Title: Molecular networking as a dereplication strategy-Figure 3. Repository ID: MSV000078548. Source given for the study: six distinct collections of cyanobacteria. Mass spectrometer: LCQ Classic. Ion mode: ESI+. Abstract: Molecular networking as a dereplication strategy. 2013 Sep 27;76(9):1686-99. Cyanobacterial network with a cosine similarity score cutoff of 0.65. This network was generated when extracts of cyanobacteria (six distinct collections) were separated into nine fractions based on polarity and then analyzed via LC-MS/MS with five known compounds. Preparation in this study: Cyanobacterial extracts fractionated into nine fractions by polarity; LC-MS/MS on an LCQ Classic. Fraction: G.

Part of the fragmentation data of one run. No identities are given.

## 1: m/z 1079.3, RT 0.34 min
1079.6 100
1049.4 62
739.2 17
612.8 17
1061.3 16
782.8 11
535.2 9
582.1 8
925.4 7
444.6 6

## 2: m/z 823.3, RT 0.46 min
535.2 100
671.2 44
823.3 26
805.3 26
536.2 18
534.1 3
525.8 3
270.9 2
600.0 2
672.2 2

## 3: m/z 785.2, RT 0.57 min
785.4 100
515.2 54
753.3 34
533.1 10
476.6 10
757.2 9
699.7 8
684.7 8
752.7 7
527.9 7

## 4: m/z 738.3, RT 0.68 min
516.2 100
517.1 85
738.3 62
515.1 45
693.3 20
535.2 16
534.1 6
694.1 5
706.1 4
518.2 3

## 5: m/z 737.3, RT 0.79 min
516.1 100
515.2 56
737.3 39
517.2 8
693.5 7
533.1 3
487.1 2

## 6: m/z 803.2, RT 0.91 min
605.2 100
803.4 15
582.9 5
565.1 5
291.2 4
357.2 3
785.4 3
643.6 3
771.1 2
309.3 2

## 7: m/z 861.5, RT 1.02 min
861.3 100
583.2 12
605.1 7
584.2 5
606.1 2
622.9 1
619.4 1
608.9 1
621.6 1
581.1 1

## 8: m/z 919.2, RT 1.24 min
471.1 100
859.2 71
662.9 29
919.3 27
766.3 26
861.3 25
602.9 21
629.5 20
850.4 20
442.5 18

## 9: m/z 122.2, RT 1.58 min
122.0 100
110.5 18
101.6 14
109.5 2
119.1 1

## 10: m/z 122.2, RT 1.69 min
122.1 100
110.4 16
101.7 13

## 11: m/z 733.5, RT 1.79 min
733.3 100
712.6 29
705.1 20
284.8 19
435.1 16
701.2 15
612.2 14
387.2 11
703.8 10
616.0 10

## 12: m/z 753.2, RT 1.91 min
626.2 100
753.5 42
742.1 35
680.1 32
471.5 32
656.6 31
250.1 29
602.7 24
565.9 23
616.3 23

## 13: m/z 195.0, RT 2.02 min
138.0 100
132.8 28
88.8 20
194.9 19
176.9 13
150.8 11
129.3 4
137.2 4
153.4 3
106.6 2

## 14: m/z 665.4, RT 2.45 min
656.6 100
648.1 49
273.4 37
308.8 22
220.8 21
496.3 21
441.0 20
242.0 20
311.0 18
229.2 18

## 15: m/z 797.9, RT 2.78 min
788.9 100
722.9 56
780.2 51
371.0 37
242.8 26
309.8 25
615.2 22
528.8 21
274.5 19
438.7 17

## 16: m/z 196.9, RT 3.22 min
178.9 100
134.9 47
160.9 24
107.0 6
133.0 3

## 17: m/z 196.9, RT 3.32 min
178.8 100
134.9 43
160.8 18
107.0 4
133.0 3
150.8 2
164.8 2

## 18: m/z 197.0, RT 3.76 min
178.9 100
134.9 46
160.8 20
133.0 6
106.9 4

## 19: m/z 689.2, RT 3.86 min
689.3 100
671.5 98
348.8 91
303.8 63
639.6 48
589.0 45
472.0 44
401.1 44
656.8 42
596.1 40

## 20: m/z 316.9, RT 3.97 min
284.9 100
257.0 83
298.9 36
281.1 8
219.0 6
284.1 6
297.8 5
288.9 4
259.0 4
239.0 4

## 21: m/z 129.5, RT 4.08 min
88.0 100
111.7 21
110.7 20
59.9 16
88.8 5

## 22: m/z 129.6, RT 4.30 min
88.7 100
87.8 12
112.6 11
129.5 5

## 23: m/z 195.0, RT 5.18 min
137.9 100
194.9 26
132.8 14
88.8 7
150.7 6
106.9 5
178.5 5
136.9 4
162.0 3
176.6 3

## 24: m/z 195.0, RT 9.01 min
137.9 100
194.9 20
132.8 13
138.9 9
88.6 7
172.2 4
174.3 4
150.9 4
176.8 4
153.0 2

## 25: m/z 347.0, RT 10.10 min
315.0 100
283.0 26
254.9 23
160.9 15
227.0 14
155.0 12
237.0 11
297.0 8
208.9 7
146.9 6

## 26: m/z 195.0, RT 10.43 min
137.9 100
195.0 17
132.7 13
139.0 8
176.9 6
88.6 5
150.7 4
176.1 2
171.6 2
129.7 2

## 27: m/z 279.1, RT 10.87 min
279.0 100
218.9 12
204.6 11
201.0 8
241.5 5
149.0 3
242.8 2
259.7 2
220.0 1
204.0 1

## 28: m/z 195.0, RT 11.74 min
137.9 100
194.9 21
132.8 18
88.8 7
176.8 4
178.4 3
138.8 3
120.5 3
129.5 3
155.9 3

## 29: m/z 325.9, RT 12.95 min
212.6 100
297.7 32
98.8 28
211.7 2

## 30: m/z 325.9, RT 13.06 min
212.6 100
297.7 32
98.8 24
211.4 2
139.3 2
210.0 2

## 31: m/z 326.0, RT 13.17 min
212.7 100
98.9 33
297.8 27
211.8 9
293.8 5
139.5 2
210.1 2

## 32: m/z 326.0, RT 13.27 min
212.6 100
98.8 33
297.7 29
211.4 2

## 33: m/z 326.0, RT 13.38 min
212.6 100
98.9 30
297.7 29
211.7 3
297.1 3
326.3 2

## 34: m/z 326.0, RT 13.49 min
212.6 100
98.8 39
297.7 30
279.9 9
211.4 8
280.8 6
289.1 4
307.8 4
307.0 3
222.3 3

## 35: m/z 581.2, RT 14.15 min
489.1 100
563.1 54
423.2 22
401.1 16
396.9 16
220.9 16
471.1 15
475.1 15
355.0 14
507.3 14

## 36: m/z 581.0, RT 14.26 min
489.1 100
563.1 29
397.0 25
423.1 16
373.2 14
545.2 13
327.0 13
401.3 12
471.3 10
317.0 10

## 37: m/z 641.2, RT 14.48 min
549.1 100
623.2 94
563.0 40
506.9 28
461.1 22
384.1 18
581.2 18
223.0 17
407.1 16
211.1 14

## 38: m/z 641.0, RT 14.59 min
623.2 100
563.2 99
549.1 67
250.9 36
342.8 30
581.2 29
206.8 28
431.1 23
234.5 22
364.1 20

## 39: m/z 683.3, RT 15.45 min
563.1 100
639.2 92
683.2 43
665.3 18
446.0 17
564.1 10
519.0 7
566.1 7
640.2 6
536.1 6

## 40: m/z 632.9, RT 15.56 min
597.0 100
595.0 56
596.1 14
560.1 14
561.1 11
562.2 3
489.1 2

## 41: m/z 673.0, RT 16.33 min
358.7 100
282.8 88
206.8 27
376.8 9
328.8 8
612.1 7
300.5 6
252.9 6
597.0 6
613.3 5

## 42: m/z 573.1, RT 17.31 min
473.1 100
573.1 34
474.1 29
501.2 6

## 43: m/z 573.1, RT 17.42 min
473.1 100
474.1 29
573.2 27
501.1 11
502.2 5

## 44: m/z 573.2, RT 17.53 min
473.1 100
573.2 32
474.1 27
501.1 8

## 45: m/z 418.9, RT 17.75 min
386.5 100
344.8 56
356.5 43
404.5 34
315.0 32
387.1 23
401.0 22
377.1 21
314.2 19
400.4 17

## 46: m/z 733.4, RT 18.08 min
673.2 100
733.2 33
674.2 24
662.1 19
644.2 10
602.1 8
471.2 8
663.2 4
539.2 3
697.1 3

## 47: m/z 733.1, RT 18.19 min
673.2 100
662.2 19
697.0 14
733.2 14
644.3 9
602.1 8
471.1 5
539.1 4
584.2 2

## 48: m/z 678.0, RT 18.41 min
473.9 100
645.1 42
312.9 27
635.2 16
646.2 16
580.6 13
563.3 11
597.2 11
541.7 10
555.2 10

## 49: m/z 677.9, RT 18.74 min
577.3 100
615.0 72
645.2 53
669.2 41
660.3 40
391.7 33
659.2 27
427.2 26
631.2 23
642.0 22

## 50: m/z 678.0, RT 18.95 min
473.9 100
678.2 12
660.0 7
658.9 7
473.1 5
372.6 5
361.8 5
646.0 5
338.0 4
644.9 4

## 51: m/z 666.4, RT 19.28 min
666.3 100
567.2 11
546.2 9
638.3 8
568.2 5
547.2 3
447.2 2
479.3 2
605.9 2
468.1 2

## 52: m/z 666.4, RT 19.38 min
666.3 100
567.2 12
546.3 11
638.3 10
568.2 4
605.9 3
479.2 3
639.3 2
547.3 2
447.1 2

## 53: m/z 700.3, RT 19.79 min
700.3 100
601.1 15
580.2 10
672.3 10
602.2 4
673.3 3
513.1 3
581.2 3
481.2 3
534.2 3

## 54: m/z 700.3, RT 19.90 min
700.2 100
601.2 14
580.2 10
672.2 9
602.2 4
581.2 3
513.2 3
555.2 3
535.2 3
481.1 2

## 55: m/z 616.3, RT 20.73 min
616.2 100
490.2 21
379.1 14
584.1 4
361.1 3
339.1 2
305.6 1
585.3 1
598.3 1
198.1 1

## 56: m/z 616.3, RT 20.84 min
616.2 100
490.2 22
379.1 15
584.1 3
361.1 2
339.1 2
277.9 1
598.3 1

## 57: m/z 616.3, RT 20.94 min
616.2 100
490.2 22
379.1 16
584.1 3
339.0 2
361.1 2
305.5 1
585.3 1
277.9 1
491.2 1

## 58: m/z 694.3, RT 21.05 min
694.2 100
568.1 19
457.1 10
416.9 10
277.9 6
287.9 5
662.2 3
439.1 2
259.8 2
569.2 1

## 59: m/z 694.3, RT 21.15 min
694.2 100
568.1 15
417.0 13
457.1 9
277.9 4
662.2 4
287.8 3
259.9 3
439.0 3
569.2 2

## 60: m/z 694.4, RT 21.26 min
694.2 100
568.1 19
417.0 14
457.1 9
287.8 5
277.9 5
569.2 2
439.1 2
662.2 2
259.8 2

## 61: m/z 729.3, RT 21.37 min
729.2 100
616.2 45
649.2 18
643.0 10
575.1 7
711.3 6
632.1 6
607.2 6
617.3 5
669.3 4

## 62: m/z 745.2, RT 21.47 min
591.2 100
685.3 46
531.2 18
653.2 13
465.2 7
727.2 7
745.3 6
559.2 6
499.2 4
667.3 4

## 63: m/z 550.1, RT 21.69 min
227.9 100
209.9 62
370.8 51
503.9 50
397.0 47
532.1 45
522.1 36
504.9 32
176.9 18
284.0 17

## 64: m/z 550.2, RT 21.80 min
227.9 100
210.0 63
370.9 57
532.1 57
522.1 39
397.0 34
361.9 19
283.9 18
299.9 16
419.0 15

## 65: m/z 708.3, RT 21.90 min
708.3 100
549.2 14
550.2 5
567.2 3
395.0 1
588.2 1
322.3 1
476.5 1
528.0 1
396.1 1

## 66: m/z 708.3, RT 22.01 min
708.3 100
549.2 14
550.2 3
395.0 2
476.4 1
396.1 1
397.2 1
567.3 1
623.4 1

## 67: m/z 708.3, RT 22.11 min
708.3 100
549.3 10
550.3 4
395.1 1
567.2 1
476.2 1
396.0 1
527.2 1

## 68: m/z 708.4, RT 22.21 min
708.3 100
549.2 14
550.2 4
567.2 2
624.4 1
395.1 1
568.2 1
623.3 1
340.1 1

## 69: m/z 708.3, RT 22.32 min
708.3 100
549.2 18
550.2 4
567.2 2
476.1 1
623.2 1
395.1 1
396.1 1
528.1 1
319.8 1

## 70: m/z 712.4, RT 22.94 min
712.3 100
515.3 47
578.2 46
483.2 13
579.2 9
516.2 8
409.2 3
546.2 3
514.6 2
484.3 1

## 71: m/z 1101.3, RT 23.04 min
911.2 100
825.2 96
997.2 93
1101.2 78
739.1 69
901.2 63
815.1 54
729.1 53
653.1 49
643.1 47

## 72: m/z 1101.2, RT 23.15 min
997.2 100
739.2 80
911.1 80
825.1 76
1101.2 73
901.2 60
653.1 58
729.2 55
815.1 54
643.1 37

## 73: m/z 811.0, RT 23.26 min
607.1 100
793.1 54
794.1 23
445.8 8
278.8 7
749.2 7
752.9 7
513.0 5
334.9 5
422.4 5

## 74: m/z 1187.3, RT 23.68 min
1187.2 100
1083.2 73
997.1 72
825.2 65
911.1 62
739.1 60
901.1 52
653.1 47
815.2 43
729.2 39

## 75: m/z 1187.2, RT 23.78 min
1083.1 100
911.1 86
997.1 73
825.2 61
815.2 56
739.1 50
901.2 49
1187.2 48
987.2 40
729.1 36

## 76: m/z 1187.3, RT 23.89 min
1083.2 100
997.2 94
911.1 91
739.1 81
825.1 71
987.2 61
1187.2 57
815.1 55
653.2 54
901.1 53

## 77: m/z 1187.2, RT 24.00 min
825.1 100
997.2 99
1083.2 98
911.1 90
901.1 78
987.2 64
815.2 58
739.1 55
1073.2 49
1187.1 48

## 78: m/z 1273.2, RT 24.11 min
1169.2 100
911.1 88
997.1 74
1083.2 70
1273.2 66
825.1 66
1073.2 53
739.1 50
987.2 45
901.2 43

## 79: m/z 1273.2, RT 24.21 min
997.2 100
1083.2 88
1169.2 86
911.2 80
1273.2 70
825.2 62
987.1 58
815.2 57
1073.2 48
901.2 48

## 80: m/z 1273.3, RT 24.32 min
1083.2 100
1169.2 93
997.2 87
1273.2 82
911.2 81
825.2 80
987.2 72
901.2 61
1073.2 49
1159.2 49

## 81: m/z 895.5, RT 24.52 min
895.4 100
700.3 10
744.4 5
597.3 5
701.4 5
584.2 5
471.1 4
585.1 3
792.3 3
745.4 3

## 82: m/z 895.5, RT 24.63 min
895.4 100
700.3 11
701.3 7
597.2 5
744.4 5
745.5 4
679.0 3
584.1 2
728.3 2
743.5 2

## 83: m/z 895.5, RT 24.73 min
895.5 100
700.4 15
744.4 7
597.3 7
584.1 5
701.5 5
745.4 4
743.4 3
697.2 2
792.3 2

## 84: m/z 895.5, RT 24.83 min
895.4 100
700.3 14
744.4 6
584.1 5
597.2 5
701.4 5
792.3 3
811.3 3
471.1 3
813.0 2

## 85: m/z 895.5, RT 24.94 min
895.4 100
700.3 13
701.4 7
584.1 6
744.5 6
597.3 4
471.2 4
792.2 4
745.4 3
585.1 3

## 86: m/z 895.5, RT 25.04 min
895.5 100
700.3 12
744.4 6
701.4 6
597.3 4
471.0 4
584.0 3
792.3 3
598.1 3
793.3 3

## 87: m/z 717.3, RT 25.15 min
689.2 100
470.1 100
452.1 54
325.0 36
338.9 20
590.1 19
524.1 14
310.9 10
604.1 8
357.0 6

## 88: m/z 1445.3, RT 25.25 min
1445.2 100
1083.2 64
1169.2 52
1341.2 49
1073.2 43
1255.1 42
997.2 39
1159.2 36
901.2 34
987.1 31

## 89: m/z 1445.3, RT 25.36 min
1445.3 100
1169.2 75
1341.2 70
1083.1 70
1255.3 62
997.2 54
987.2 53
1245.3 47
1073.2 46
1159.2 46

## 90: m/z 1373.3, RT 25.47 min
1373.2 100
1011.2 54
1183.2 53
1269.2 44
1097.2 35
925.1 33
839.1 30
1173.3 30
1259.2 28
901.2 22

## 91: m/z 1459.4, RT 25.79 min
1459.3 100
1355.2 61
1183.2 57
1269.2 54
1097.2 46
1173.3 42
1011.2 41
1259.3 34
1087.2 33
839.2 32

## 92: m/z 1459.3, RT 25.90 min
1459.2 100
1355.3 77
1097.3 61
1183.2 50
1269.2 48
1011.2 47
1173.2 44
925.2 39
1073.2 33
1259.3 32

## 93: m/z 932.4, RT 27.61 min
932.4 100
846.3 11
847.3 8
905.4 5
731.3 5
904.4 5
817.4 4
818.3 3
588.2 3
732.3 3

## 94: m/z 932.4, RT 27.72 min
932.4 100
846.4 15
847.4 8
731.3 5
817.3 5
904.4 5
818.4 4
905.4 3
674.3 2
773.4 2

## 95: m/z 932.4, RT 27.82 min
932.4 100
846.3 11
847.4 9
817.3 6
818.3 5
904.4 5
731.4 4
674.3 2
773.5 2
905.4 2

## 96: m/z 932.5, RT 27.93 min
932.4 100
846.3 11
847.3 8
904.4 5
817.3 5
905.4 4
818.4 3
731.2 3
732.3 2
834.3 2

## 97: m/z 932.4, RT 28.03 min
932.4 100
846.4 13
817.3 7
818.3 7
904.3 7
847.4 6
731.3 4
905.3 3
773.3 2
732.2 2

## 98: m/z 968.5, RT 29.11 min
968.4 100
776.4 9
763.2 8
819.2 6
951.3 5
745.3 4
737.2 4
820.2 3
750.1 3
751.2 3

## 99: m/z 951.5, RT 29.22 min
951.4 100
815.1 29
891.1 17
919.3 15
697.2 11
933.2 10
747.1 9
729.1 8
915.1 7
797.3 6

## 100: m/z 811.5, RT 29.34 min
811.3 100
779.3 23
780.4 8
737.4 3
781.4 2
706.4 1
738.3 1
747.3 1
750.6 1
782.3 1

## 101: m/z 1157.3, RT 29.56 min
1157.5 100
1105.0 50
955.2 38
1049.7 36
963.5 33
1099.7 32
1111.6 28
975.6 26
929.4 23
594.6 21

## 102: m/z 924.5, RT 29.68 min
924.5 100
653.3 1
769.3 1
768.3 1
891.3 1
888.9 1
695.5 1
905.5 1
671.2 1

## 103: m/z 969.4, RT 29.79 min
969.4 100
698.3 36
697.1 12
951.3 11
937.3 6
713.3 6
820.2 5
699.3 4
714.2 4
712.0 4

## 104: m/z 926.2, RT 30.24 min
697.2 100
926.5 30
698.2 7
669.3 6
908.5 6
894.0 4
907.3 4
892.7 2
868.3 2
823.4 2

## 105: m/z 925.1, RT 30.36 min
697.2 100
925.4 83
923.5 47
865.5 10
892.5 9
907.4 8
867.4 6
893.3 6
654.1 5
613.2 5

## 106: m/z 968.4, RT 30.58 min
968.4 100
763.3 10
819.2 9
776.3 8
737.3 8
950.4 8
750.3 7
777.3 5
820.2 4
951.3 4

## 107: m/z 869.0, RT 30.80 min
869.4 100
809.4 97
867.3 14
837.3 12
791.6 11
851.4 10
832.3 8
671.3 7
823.1 6
640.2 5

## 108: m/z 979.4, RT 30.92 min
979.4 100
962.5 11
947.1 11
961.3 7
919.4 6
920.4 5
856.3 4
948.3 4
921.3 3
574.8 3

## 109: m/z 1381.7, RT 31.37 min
1381.5 100
1363.2 26
1114.6 14
1100.6 13
1201.5 11
1348.1 11
1349.3 11
1322.7 11
704.6 10
1330.4 10

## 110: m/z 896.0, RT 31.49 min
894.5 100
877.4 46
680.4 39
700.3 28
596.2 27
744.5 26
839.0 22
598.5 22
604.8 21
726.4 20

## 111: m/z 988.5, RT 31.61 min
988.4 100
928.4 57
956.3 38
896.3 8
868.6 5
955.5 4
965.3 4
970.5 3
621.9 3
680.6 3

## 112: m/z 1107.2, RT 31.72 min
1107.5 100
1089.6 13
821.2 5
1075.3 5
1047.4 5
937.6 4
657.1 4
1071.2 4
424.6 4
1063.2 3

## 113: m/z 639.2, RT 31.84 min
621.1 100
552.2 61
595.1 39
579.2 32
535.2 25
551.3 10
580.2 5
561.1 5
639.1 4
508.2 3

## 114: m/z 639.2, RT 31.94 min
621.1 100
552.1 64
595.1 44
535.2 24
579.1 20
551.3 10
580.1 6
561.1 6
593.2 3
639.0 3

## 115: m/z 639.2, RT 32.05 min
621.1 100
552.1 65
595.1 46
579.1 30
535.1 27
551.2 6
580.2 5
561.1 5
593.2 4
639.1 3

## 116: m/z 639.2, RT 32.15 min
621.1 100
552.1 71
595.2 40
535.1 27
579.1 20
561.2 6
580.1 5
550.9 3
593.2 3
607.0 3

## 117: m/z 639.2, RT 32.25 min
621.1 100
552.2 52
595.1 39
535.1 29
579.2 23
551.4 11
561.1 7
580.1 5
639.3 4
607.0 4

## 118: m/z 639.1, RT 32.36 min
621.1 100
552.2 52
595.1 42
579.1 23
535.1 21
551.2 9
639.2 7
561.1 3
580.0 3
507.4 3
